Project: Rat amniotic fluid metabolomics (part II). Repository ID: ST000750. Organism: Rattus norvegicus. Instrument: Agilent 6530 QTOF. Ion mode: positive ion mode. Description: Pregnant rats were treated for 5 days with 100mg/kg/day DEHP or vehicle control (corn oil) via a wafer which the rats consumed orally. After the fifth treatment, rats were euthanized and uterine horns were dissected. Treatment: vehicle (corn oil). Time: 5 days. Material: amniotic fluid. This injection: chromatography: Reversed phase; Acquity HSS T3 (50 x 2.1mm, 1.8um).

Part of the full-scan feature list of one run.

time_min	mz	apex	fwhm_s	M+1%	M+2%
21.76	296.216	2.5e3	5	-	-
21.77	564.307	7.5e3	3	37	-
21.77	394.329	5.1e3	4	-	-
21.77	140.583	4.9e3	3	-	-
21.77	161.099	2.9e3	3	-	-
21.77	303.229	2.3e3	5	-	-
21.77	339.246	3.6e3	5	-	-
21.77	439.316	3.4e3	4	-	-
21.77	152.948	2.7e3	109	-	-
21.77	298.137	2.6e3	4	-	-
21.77	185.109	2.6e3	4	-	-
21.77	299.161	2.3e3	4	-	-
21.77	602.280	2.0e3	4	-	-
21.78	380.257	8.8e3	9	29	-
21.78	230.119	2.0e3	4	-	-
21.78	209.606	1.9e3	6	-	-
21.79	397.239	4.0e3	10	-	-
21.79	263.198	3.3e3	14	-	-
21.79	351.244	3.1e3	3	-	-
21.79	500.277	2.9e3	3	-	-
21.79	347.221	2.4e3	5	-	-
21.79	383.267	2.0e3	9	-	-
21.79	269.616	2.0e3	3	-	-
21.79	501.287	2.0e3	3	-	-
21.80	337.244	1.0e4	15	-	-
21.80	308.228	2.0e3	10	-	-
21.81	373.235	6.6e3	9	26	-
21.81	441.227	5.6e3	4	-	-
21.81	482.327	2.5e3	3	-	-
21.81	367.234	2.1e3	5	-	-
21.81	260.641	2.0e3	5	-	-
21.82	537.343	3.6e3	4	-	-
21.82	142.032	2.8e3	7	-	-
21.82	143.026	2.1e3	7	-	-
21.82	311.219	4.8e3	4	-	-
21.82	275.130	4.0e3	3	-	-
21.82	428.373	3.5e3	4	-	-
21.82	276.131	2.7e3	8	-	-
21.82	309.122	2.0e3	4	-	-
21.83	578.277	7.8e3	8	35	-
